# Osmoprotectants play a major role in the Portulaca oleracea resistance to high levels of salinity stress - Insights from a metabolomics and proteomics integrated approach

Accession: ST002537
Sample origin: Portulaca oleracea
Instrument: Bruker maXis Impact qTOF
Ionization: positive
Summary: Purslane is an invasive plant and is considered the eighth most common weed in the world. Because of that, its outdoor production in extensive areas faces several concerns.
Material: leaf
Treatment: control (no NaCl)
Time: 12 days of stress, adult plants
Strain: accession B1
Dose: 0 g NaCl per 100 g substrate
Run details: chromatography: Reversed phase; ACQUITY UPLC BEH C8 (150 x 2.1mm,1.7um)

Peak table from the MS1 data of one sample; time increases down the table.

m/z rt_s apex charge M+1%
955.187 228 1.0e3 - -
339.346 228 1.3e3 - -
359.317 228 1.3e3 - -
905.511 228 8.4e2 - -
947.483 229 1.6e3 1 61
921.507 229 8.3e2 - -
975.506 229 1.3e3 - -
997.493 230 8.1e2 - -
983.705 231 8.8e2 2 114
739.206 231 8.4e2 3 105
526.433 231 9.9e2 - -
778.234 231 8.6e2 - -
406.329 231 8.0e2 - -
809.580 232 1.2e3 - -
339.349 232 1.2e3 - -
433.333 232 8.8e2 - -
473.830 232 9.6e2 - -
897.145 232 8.8e2 - -
836.610 232 8.0e2 - -
604.837 232 7.8e2 - -
489.809 233 1.8e3 - -
427.359 233 1.2e3 - -
382.413 233 1.0e3 - -
874.970 233 8.1e2 - -
461.364 233 1.0e3 - -
299.257 233 9.0e2 - -
341.306 233 8.7e2 - -
850.778 233 8.0e2 - -
998.754 234 1.2e3 - -
913.701 234 9.0e2 - -
310.203 234 8.8e2 - -
492.838 234 8.1e2 - -
297.243 235 1.3e3 - -
781.061 235 9.8e2 - -
484.333 235 9.4e2 - -
295.301 235 9.3e2 - -
740.597 235 9.0e2 - -
884.749 235 8.2e2 - -
345.134 235 1.0e3 - -
526.433 236 7.8e2 - -
